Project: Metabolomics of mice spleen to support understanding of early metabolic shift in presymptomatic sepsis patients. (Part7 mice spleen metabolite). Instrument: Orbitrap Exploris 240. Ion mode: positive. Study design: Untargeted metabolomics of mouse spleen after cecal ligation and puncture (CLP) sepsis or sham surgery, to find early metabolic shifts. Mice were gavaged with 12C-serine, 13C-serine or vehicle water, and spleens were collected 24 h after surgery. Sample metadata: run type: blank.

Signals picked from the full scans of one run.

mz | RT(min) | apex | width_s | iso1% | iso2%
141.031 | 6.65 | 3.0e4 | 10 | - | -
216.159 | 6.65 | 2.6e4 | 3 | - | -
350.254 | 6.66 | 1.4e5 | 3 | - | -
201.196 | 6.66 | 1.2e5 | 3 | - | -
142.123 | 6.66 | 1.1e5 | 4 | - | -
189.112 | 6.66 | 5.3e4 | 16 | - | -
198.160 | 6.67 | 2.8e5 | 3 | - | -
160.133 | 6.67 | 1.6e5 | 3 | - | -
213.160 | 6.67 | 9.3e4 | 94 | - | -
97.101 | 6.67 | 8.2e4 | 4 | - | -
244.154 | 6.67 | 6.4e4 | 29 | - | -
386.239 | 6.67 | 5.9e4 | 3 | - | -
362.987 | 6.67 | 5.8e4 | 6 | - | -
140.107 | 6.67 | 3.1e4 | 3 | - | -
119.019 | 6.67 | 3.0e4 | 29 | - | -
416.249 | 6.69 | 2.8e5 | 3 | - | -
253.116 | 6.69 | 1.8e5 | 3 | - | -
186.112 | 6.69 | 1.5e5 | 4 | - | -
724.967 | 6.69 | 1.1e5 | 7 | 101 | -
363.237 | 6.69 | 8.6e4 | 5 | - | -
297.229 | 6.69 | 7.3e4 | 3 | - | -
290.160 | 6.69 | 7.1e4 | 3 | - | -
253.068 | 6.69 | 6.2e4 | 20 | - | -
231.134 | 6.69 | 5.5e4 | 5 | - | -
483.647 | 6.70 | 2.5e5 | 7 | 83 | -
199.126 | 6.70 | 1.8e5 | 19 | - | -
358.244 | 6.70 | 1.6e5 | 3 | - | -
248.113 | 6.70 | 6.8e4 | 20 | - | -
144.102 | 6.70 | 6.6e4 | 80 | - | -
273.133 | 6.70 | 6.4e4 | 4 | - | -
267.180 | 6.71 | 3.9e5 | 6 | - | -
165.091 | 6.71 | 2.1e5 | 7 | - | -
506.317 | 6.71 | 1.5e5 | 3 | - | -
148.039 | 6.71 | 1.3e5 | 5 | - | -
170.021 | 6.71 | 5.5e4 | 4 | - | -
317.121 | 6.71 | 4.2e4 | 7 | - | -
294.920 | 6.71 | 3.6e4 | 156 | - | -
522.753 | 6.71 | 3.3e4 | 12 | - | -
285.095 | 6.71 | 3.1e4 | 14 | - | -
256.154 | 6.71 | 3.1e4 | 7 | - | -
73.065 | 6.72 | 3.0e5 | 6 | - | -
143.107 | 6.72 | 2.4e5 | 23 | - | -
149.117 | 6.72 | 9.9e4 | 3 | - | -
356.192 | 6.72 | 9.1e4 | 3 | - | -
229.107 | 6.72 | 7.6e4 | 5 | - | -
184.105 | 6.72 | 4.9e4 | 4 | - | -
280.139 | 6.72 | 4.4e4 | 14 | - | -
192.123 | 6.72 | 3.1e4 | 3 | - | -
187.144 | 6.72 | 2.8e4 | 9 | - | -
578.338 | 6.73 | 3.8e5 | 3 | - | -
240.181 | 6.73 | 3.1e5 | 3 | - | -
129.091 | 6.73 | 1.3e5 | 3 | - | -
147.102 | 6.73 | 3.5e4 | 7 | - | -
306.191 | 6.74 | 4.3e5 | 3 | - | -
393.755 | 6.74 | 2.7e5 | 5 | 44 | -
194.025 | 6.74 | 1.3e5 | 4 | - | -
394.754 | 6.74 | 1.2e5 | 3 | 40 | -
331.079 | 6.74 | 7.8e4 | 5 | - | -
223.094 | 6.74 | 7.3e4 | 35 | - | -
231.086 | 6.74 | 4.8e4 | 7 | - | -
262.839 | 6.74 | 4.2e4 | 4 | - | -
203.053 | 6.74 | 3.9e4 | 52 | - | -
156.138 | 6.74 | 3.4e4 | 15 | - | -
127.087 | 6.74 | 3.0e4 | 114 | - | -
365.105 | 6.74 | 2.9e4 | 35 | - | -
310.150 | 6.75 | 3.9e5 | 5 | 11 | -
123.117 | 6.75 | 3.7e5 | 3 | - | -
209.115 | 6.75 | 2.9e5 | 3 | - | -
107.085 | 6.75 | 2.5e5 | 11 | - | -
169.133 | 6.75 | 6.5e4 | 4 | - | -
221.115 | 6.75 | 4.1e4 | 3 | - | -
185.128 | 6.75 | 3.1e4 | 65 | - | -
251.185 | 6.75 | 2.7e4 | 14 | - | -
460.275 | 6.76 | 2.6e5 | 3 | - | -
117.091 | 6.76 | 2.6e5 | 10 | - | -
332.171 | 6.76 | 8.2e4 | 3 | - | -
430.264 | 6.76 | 3.9e4 | 5 | - | -
233.102 | 6.78 | 4.5e5 | 5 | - | -
187.096 | 6.78 | 4.1e5 | 3 | - | -
293.123 | 6.78 | 2.5e5 | 5 | - | -
485.308 | 6.78 | 2.5e5 | 3 | 65 | -
137.060 | 6.78 | 2.0e5 | 3 | - | -
204.123 | 6.78 | 1.8e5 | 3 | - | -
173.081 | 6.78 | 1.2e5 | 3 | - | -
550.343 | 6.78 | 1.1e5 | 3 | - | -
324.165 | 6.78 | 7.3e4 | 5 | - | -
201.160 | 6.78 | 5.2e4 | 4 | - | -
113.071 | 6.78 | 4.9e4 | 77 | - | -
130.123 | 6.78 | 4.3e4 | 18 | - | -
199.133 | 6.78 | 3.9e4 | 9 | - | -
133.962 | 6.78 | 3.6e4 | 83 | - | -
257.186 | 6.78 | 3.4e4 | 4 | - | -
75.100 | 6.78 | 3.4e4 | 40 | - | -
300.290 | 6.78 | 3.1e4 | 80 | - | -
311.686 | 6.79 | 2.7e5 | 3 | - | -
622.364 | 6.79 | 2.0e5 | 3 | - | -
346.324 | 6.79 | 1.8e5 | 3 | 64 | -
402.270 | 6.79 | 1.4e5 | 3 | - | -
312.202 | 6.79 | 1.2e5 | 3 | - | -
227.091 | 6.79 | 6.1e4 | 3 | - | -
91.054 | 6.79 | 5.1e4 | 8 | - | -
157.083 | 6.79 | 3.3e4 | 4 | - | -
215.125 | 6.80 | 3.2e5 | 5 | - | -
400.218 | 6.80 | 1.1e5 | 3 | - | -
139.123 | 6.80 | 9.2e4 | 3 | - | -
105.070 | 6.80 | 5.9e4 | 6 | - | -
198.112 | 6.80 | 4.4e4 | 43 | - | -
126.091 | 6.80 | 2.6e4 | 5 | - | -
188.093 | 6.81 | 2.5e5 | 3 | - | -
88.022 | 6.81 | 2.1e5 | 3 | - | -
328.233 | 6.81 | 2.0e5 | 4 | - | -
311.206 | 6.81 | 1.5e5 | 5 | - | -
134.997 | 6.81 | 3.6e4 | 70 | - | -
115.963 | 6.81 | 3.1e4 | 5 | - | -
197.080 | 6.81 | 2.8e4 | 5 | - | -
121.065 | 6.81 | 2.6e4 | 7 | - | -
504.302 | 6.82 | 2.3e5 | 3 | - | -
127.075 | 6.82 | 1.5e5 | 27 | - | -
131.052 | 6.82 | 1.3e5 | 3 | - | -
594.370 | 6.82 | 1.0e5 | 3 | - | -
184.170 | 6.82 | 7.8e4 | 4 | - | -
167.070 | 6.82 | 6.3e4 | 5 | - | -
283.152 | 6.82 | 5.6e4 | 19 | - | -
192.102 | 6.82 | 4.8e4 | 11 | - | -
153.127 | 6.82 | 4.6e4 | 7 | - | -
327.142 | 6.82 | 4.5e4 | 9 | - | -
333.699 | 6.83 | 2.9e5 | 3 | - | -
304.696 | 6.83 | 2.8e5 | 3 | 26 | -
296.183 | 6.83 | 2.0e5 | 3 | - | -
342.212 | 6.83 | 1.8e5 | 3 | - | -
350.217 | 6.83 | 1.6e5 | 3 | - | -
143.070 | 6.83 | 1.5e5 | 3 | - | -
371.215 | 6.83 | 1.2e5 | 3 | - | -
666.390 | 6.83 | 1.0e5 | 3 | - | -
472.780 | 6.83 | 3.8e4 | 40 | - | -
279.159 | 6.83 | 3.8e4 | 16 | - | -
331.889 | 6.83 | 3.6e4 | 23 | - | -
153.091 | 6.84 | 3.2e5 | 6 | - | -
125.096 | 6.84 | 2.7e5 | 16 | - | -
152.107 | 6.84 | 2.7e5 | 4 | - | -
202.144 | 6.84 | 2.6e5 | 4 | - | -
135.080 | 6.84 | 1.8e5 | 3 | - | -
142.123 | 6.84 | 1.8e5 | 4 | - | -
203.128 | 6.84 | 1.2e5 | 3 | - | -
124.112 | 6.84 | 8.7e4 | 3 | - | -
284.207 | 6.84 | 8.2e4 | 5 | - | -
231.123 | 6.84 | 8.1e4 | 3 | - | -
182.118 | 6.84 | 7.6e4 | 6 | - | -
274.165 | 6.84 | 5.5e4 | 3 | - | -
79.054 | 6.84 | 3.8e4 | 6 | - | -
260.149 | 6.84 | 3.5e4 | 29 | - | -
157.122 | 6.84 | 3.3e4 | 5 | - | -
145.967 | 6.84 | 3.2e4 | 11 | - | -
225.148 | 6.84 | 3.0e4 | 5 | - | -
232.154 | 6.85 | 3.0e5 | 3 | - | -
211.133 | 6.85 | 2.4e5 | 9 | - | -
214.144 | 6.85 | 2.2e5 | 3 | - | -
446.296 | 6.85 | 1.1e5 | 3 | - | -
254.138 | 6.85 | 5.7e4 | 4 | - | -
224.956 | 6.85 | 3.5e4 | 40 | - | -
329.158 | 6.85 | 3.2e4 | 5 | - | -
210.089 | 6.87 | 1.4e5 | 3 | - | -
154.123 | 6.87 | 1.3e5 | 5 | - | -
242.115 | 6.87 | 9.7e4 | 5 | - | -
67.054 | 6.87 | 7.6e4 | 6 | - | -
193.083 | 6.87 | 6.2e4 | 5 | - | -
95.049 | 6.87 | 4.1e4 | 56 | - | -
145.086 | 6.87 | 3.6e4 | 9 | - | -
364.225 | 6.88 | 2.7e5 | 3 | - | -
335.223 | 6.88 | 2.7e5 | 3 | - | -
355.712 | 6.88 | 2.0e5 | 3 | - | -
187.133 | 6.88 | 1.9e5 | 4 | - | -
548.328 | 6.88 | 1.7e5 | 3 | - | -
318.196 | 6.88 | 1.5e5 | 3 | - | -
255.121 | 6.88 | 8.6e4 | 11 | - | -
119.019 | 6.88 | 3.2e4 | 7 | - | -
372.259 | 6.89 | 1.9e5 | 5 | - | -
258.134 | 6.89 | 1.8e5 | 3 | - | -
348.150 | 6.89 | 1.5e5 | 3 | - | -
163.039 | 6.89 | 8.7e4 | 7 | - | -
295.115 | 6.89 | 6.0e4 | 4 | - | -
212.164 | 6.89 | 5.2e4 | 7 | - | -
192.972 | 6.89 | 3.9e4 | 60 | - | -
129.048 | 6.89 | 3.6e4 | 13 | - | -
95.085 | 6.90 | 4.3e5 | 7 | - | -
283.105 | 6.90 | 3.0e5 | 3 | - | -
112.112 | 6.90 | 1.5e5 | 3 | - | -
157.085 | 6.90 | 5.0e4 | 8 | - | -
366.865 | 6.90 | 4.6e4 | 30 | - | -
296.899 | 6.90 | 4.4e4 | 35 | - | -
71.086 | 6.90 | 3.5e4 | 7 | - | -
386.238 | 6.91 | 3.3e5 | 3 | - | -
237.170 | 6.91 | 1.2e5 | 8 | - | -
490.322 | 6.91 | 7.1e4 | 5 | - | -
257.137 | 6.91 | 5.0e4 | 15 | - | -
111.055 | 6.91 | 4.1e4 | 129 | - | -
234.134 | 6.92 | 3.4e5 | 3 | - | -
239.089 | 6.92 | 1.5e5 | 3 | - | -
592.354 | 6.92 | 1.3e5 | 3 | - | -
155.070 | 6.92 | 1.2e5 | 4 | - | -
111.044 | 6.92 | 9.0e4 | 9 | - | -
339.141 | 6.92 | 7.3e4 | 5 | - | -
299.148 | 6.92 | 6.4e4 | 6 | - | -
371.168 | 6.93 | 5.4e4 | 3 | - | -
98.079 | 6.93 | 5.3e4 | 36 | - | -
253.105 | 6.93 | 3.9e4 | 30 | - | -
408.252 | 6.94 | 2.8e5 | 3 | - | -
298.163 | 6.94 | 2.7e5 | 3 | - | -
258.170 | 6.94 | 1.4e5 | 3 | - | -
136.076 | 6.94 | 5.5e4 | 3 | - | -
332.860 | 6.94 | 3.7e4 | 41 | - | -
370.736 | 6.95 | 4.0e5 | 3 | 42 | -
272.197 | 6.95 | 3.5e5 | 3 | - | -
740.463 | 6.95 | 3.0e5 | 3 | 37 | -
416.285 | 6.95 | 1.3e5 | 4 | - | -
211.094 | 6.95 | 6.6e4 | 53 | - | -
182.154 | 6.95 | 6.5e4 | 3 | - | -
210.149 | 6.95 | 6.3e4 | 3 | - | -
294.865 | 6.95 | 4.2e4 | 7 | - | -
224.956 | 6.95 | 3.6e4 | 5 | - | -
453.344 | 6.97 | 4.1e5 | 3 | - | -
115.075 | 6.97 | 3.6e5 | 4 | - | -
182.190 | 6.97 | 3.3e5 | 3 | - | -
933.522 | 6.97 | 2.0e5 | 5 | 29 | -
177.112 | 6.97 | 1.1e5 | 4 | - | -
578.374 | 6.97 | 8.2e4 | 9 | - | -
216.100 | 6.97 | 8.0e4 | 7 | - | -
215.175 | 6.97 | 7.8e4 | 4 | - | -
243.122 | 6.97 | 7.7e4 | 23 | - | -
248.126 | 6.97 | 6.0e4 | 5 | - | -
198.149 | 6.97 | 5.7e4 | 20 | - | -
152.969 | 6.97 | 4.4e4 | 87 | - | -
277.201 | 6.97 | 4.3e4 | 109 | - | -
105.033 | 6.98 | 3.5e5 | 3 | - | -
933.347 | 6.98 | 3.2e5 | 3 | - | -
933.464 | 6.98 | 2.4e5 | 3 | - | -
430.265 | 6.98 | 2.4e5 | 3 | - | -
197.080 | 6.98 | 2.1e5 | 4 | - | -
933.288 | 6.98 | 2.0e5 | 3 | - | -
231.135 | 6.98 | 1.9e5 | 5 | - | -
933.228 | 6.98 | 1.5e5 | 3 | - | -
933.640 | 6.98 | 1.4e5 | 3 | - | -
933.582 | 6.98 | 1.3e5 | 5 | - | -
242.175 | 6.98 | 7.5e4 | 5 | - | -
260.186 | 6.98 | 7.3e4 | 3 | - | -
936.696 | 6.98 | 6.5e4 | 5 | - | -
240.159 | 6.98 | 4.4e4 | 7 | - | -
331.889 | 6.98 | 4.2e4 | 5 | - | -
464.723 | 6.98 | 3.9e4 | 7 | - | -
376.820 | 6.98 | 3.5e4 | 5 | - | -
392.749 | 6.99 | 2.1e5 | 3 | - | -
933.406 | 6.99 | 1.9e5 | 3 | - | -
784.491 | 6.99 | 1.6e5 | 3 | - | -
281.196 | 6.99 | 1.5e5 | 7 | - | -
70.065 | 6.99 | 5.8e4 | 147 | - | -
342.189 | 7.00 | 2.0e5 | 2 | - | -
185.081 | 7.00 | 1.5e5 | 3 | - | -
246.170 | 7.00 | 1.1e5 | 7 | - | -
936.637 | 7.00 | 5.6e4 | 3 | - | -
578.039 | 7.00 | 4.9e4 | 9 | - | -
277.128 | 7.01 | 4.0e5 | 3 | - | -
252.207 | 7.01 | 3.3e5 | 2 | - | -
195.099 | 7.01 | 3.0e5 | 3 | - | -
426.213 | 7.01 | 2.5e5 | 3 | - | -
299.110 | 7.01 | 2.2e5 | 3 | - | -
294.155 | 7.01 | 2.1e5 | 2 | - | -
240.121 | 7.01 | 1.7e5 | 3 | - | -
175.096 | 7.01 | 1.0e5 | 3 | - | -
460.312 | 7.01 | 8.5e4 | 4 | - | -
352.160 | 7.01 | 8.2e4 | 3 | - | -
173.081 | 7.01 | 7.1e4 | 4 | - | -
517.778 | 7.01 | 4.8e4 | 6 | - | -
227.212 | 7.02 | 3.1e5 | 3 | - | -
294.215 | 7.02 | 2.7e5 | 3 | - | -
219.123 | 7.02 | 2.6e5 | 3 | - | -
209.041 | 7.02 | 2.2e5 | 2 | - | -
414.762 | 7.02 | 1.3e5 | 3 | - | -
117.070 | 7.02 | 1.2e5 | 3 | - | -
241.105 | 7.02 | 1.2e5 | 4 | - | -
189.112 | 7.02 | 8.1e4 | 3 | - | -
535.345 | 7.02 | 6.2e4 | 9 | 76 | -
203.128 | 7.02 | 5.5e4 | 9 | - | -
247.154 | 7.02 | 4.6e4 | 3 | - | -
448.291 | 7.02 | 4.1e4 | 4 | - | -
230.890 | 7.02 | 3.7e4 | 24 | - | -
116.107 | 7.03 | 2.4e5 | 4 | - | -
143.118 | 7.03 | 1.1e5 | 3 | - | -
72.044 | 7.03 | 8.6e4 | 105 | - | -
286.201 | 7.03 | 5.2e4 | 3 | - | -
157.122 | 7.03 | 3.6e4 | 5 | - | -
212.176 | 7.04 | 3.5e5 | 3 | - | -
266.223 | 7.04 | 2.5e5 | 3 | - | -
231.159 | 7.04 | 9.8e4 | 5 | - | -
249.170 | 7.04 | 8.5e4 | 5 | - | -
436.775 | 7.04 | 7.5e4 | 3 | - | -
251.126 | 7.04 | 7.0e4 | 8 | - | -
271.153 | 7.04 | 4.9e4 | 7 | - | -
150.112 | 7.04 | 4.3e4 | 48 | - | -
364.834 | 7.04 | 3.7e4 | 4 | - | -
169.120 | 7.05 | 3.9e5 | 3 | - | -
69.070 | 7.05 | 3.6e5 | 3 | - | -
141.091 | 7.05 | 2.3e5 | 24 | - | -
158.118 | 7.05 | 2.2e5 | 4 | - | -
496.304 | 7.05 | 1.3e5 | 3 | - | -
271.115 | 7.05 | 1.0e5 | 9 | - | -
166.123 | 7.05 | 1.0e5 | 3 | - | -
181.085 | 7.05 | 9.8e4 | 5 | - | -
289.128 | 7.05 | 9.6e4 | 3 | - | -
504.338 | 7.05 | 7.5e4 | 3 | - | -
106.086 | 7.05 | 4.3e4 | 59 | - | -
485.811 | 7.05 | 4.2e4 | 9 | - | -
176.972 | 7.05 | 4.2e4 | 8 | - | -
207.138 | 7.05 | 4.1e4 | 5 | - | -
209.138 | 7.05 | 3.3e4 | 4 | - | -
201.112 | 7.07 | 3.8e5 | 3 | - | -
151.075 | 7.07 | 1.5e5 | 4 | - | -
218.139 | 7.07 | 1.2e5 | 3 | - | -
341.157 | 7.07 | 1.2e5 | 10 | - | -
221.138 | 7.07 | 9.8e4 | 5 | - | -
342.249 | 7.07 | 9.5e4 | 7 | - | -
228.159 | 7.07 | 8.9e4 | 4 | - | -
298.877 | 7.07 | 7.2e4 | 49 | - | -
294.118 | 7.07 | 6.8e4 | 3 | - | -
84.081 | 7.07 | 5.1e4 | 50 | - | -
453.344 | 7.08 | 4.5e5 | 3 | - | -
325.222 | 7.08 | 3.4e5 | 5 | - | -
339.228 | 7.08 | 1.9e5 | 3 | - | -
347.204 | 7.08 | 6.7e4 | 4 | - | -
196.126 | 7.08 | 4.9e4 | 11 | - | -
216.085 | 7.08 | 4.7e4 | 186 | - | -
769.334 | 7.09 | 3.4e5 | 4 | - | -
769.515 | 7.09 | 1.7e5 | 3 | - | -
705.224 | 7.09 | 1.6e5 | 3 | - | -
705.307 | 7.09 | 1.5e5 | 3 | - | -
940.185 | 7.09 | 1.3e5 | 4 | - | -
373.183 | 7.09 | 1.1e5 | 5 | - | -
770.608 | 7.09 | 8.4e4 | 3 | - | -
336.202 | 7.09 | 5.2e4 | 4 | - | -
769.061 | 7.10 | 4.1e5 | 3 | - | -
845.966 | 7.10 | 3.8e5 | 5 | - | -
769.152 | 7.10 | 3.6e5 | 5 | - | -
769.242 | 7.10 | 3.5e5 | 5 | - | -
845.865 | 7.10 | 3.3e5 | 3 | 61 | -
846.165 | 7.10 | 2.9e5 | 4 | - | -
263.149 | 7.10 | 2.3e5 | 3 | - | -
768.971 | 7.10 | 2.2e5 | 4 | - | -
769.425 | 7.10 | 2.1e5 | 3 | 65 | -
939.739 | 7.10 | 1.8e5 | 3 | - | -
939.962 | 7.10 | 1.7e5 | 3 | - | -
566.428 | 7.10 | 1.5e5 | 3 | - | -
769.698 | 7.10 | 1.1e5 | 4 | - | -
705.389 | 7.10 | 8.1e4 | 3 | - | -
163.112 | 7.10 | 5.4e4 | 25 | - | -
846.066 | 7.11 | 4.4e5 | 4 | - | -
245.138 | 7.11 | 3.0e5 | 3 | - | -
845.766 | 7.11 | 2.0e5 | 5 | 152 | -
285.131 | 7.11 | 1.9e5 | 3 | - | -
846.468 | 7.11 | 1.4e5 | 5 | - | -
771.331 | 7.11 | 1.2e5 | 3 | - | -
146.081 | 7.11 | 9.5e4 | 221 | - | -
769.607 | 7.11 | 9.0e4 | 5 | - | -
114.055 | 7.11 | 6.5e4 | 94 | - | -
262.165 | 7.11 | 6.3e4 | 16 | - | -
306.155 | 7.12 | 3.1e5 | 4 | - | -
343.136 | 7.12 | 1.5e5 | 3 | - | -
386.275 | 7.12 | 1.3e5 | 5 | - | -
311.110 | 7.12 | 1.3e5 | 5 | - | -
229.107 | 7.12 | 1.3e5 | 5 | - | -
940.073 | 7.12 | 1.2e5 | 5 | - | -
147.081 | 7.12 | 1.1e5 | 3 | - | -
848.367 | 7.12 | 1.0e5 | 4 | - | -
184.133 | 7.13 | 2.3e5 | 4 | - | -
116.986 | 7.13 | 1.3e5 | 85 | - | -
102.128 | 7.13 | 1.2e5 | 79 | - | -
851.354 | 7.13 | 9.2e4 | 4 | - | -
240.159 | 7.13 | 7.5e4 | 3 | - | -
129.052 | 7.13 | 7.1e4 | 43 | - | -
301.162 | 7.14 | 3.4e5 | 3 | - | -
269.136 | 7.14 | 3.1e5 | 4 | - | -
277.141 | 7.14 | 2.9e5 | 3 | - | -
128.107 | 7.14 | 2.1e5 | 5 | - | -
309.131 | 7.14 | 1.0e5 | 3 | - | -
120.102 | 7.14 | 9.3e4 | 193 | - | -
186.149 | 7.16 | 2.4e5 | 5 | - | -
168.138 | 7.16 | 2.3e5 | 5 | - | -
304.175 | 7.16 | 2.1e5 | 75 | - | -
137.096 | 7.16 | 1.8e5 | 17 | - | -
380.191 | 7.16 | 1.5e5 | 3 | - | -
287.149 | 7.16 | 1.5e5 | 7 | - | -
208.131 | 7.16 | 1.4e5 | 3 | - | -
430.301 | 7.16 | 1.3e5 | 5 | - | -
144.175 | 7.16 | 1.2e5 | 3 | - | -
119.085 | 7.16 | 1.1e5 | 14 | - | -
157.086 | 7.16 | 1.1e5 | 7 | - | -
175.090 | 7.16 | 7.2e4 | 66 | - | -
210.149 | 7.16 | 6.1e4 | 5 | - | -
169.122 | 7.17 | 4.0e5 | 5 | - | -
81.070 | 7.17 | 2.5e5 | 6 | - | -
299.149 | 7.17 | 1.9e5 | 3 | - | -
113.096 | 7.17 | 1.5e5 | 7 | - | -
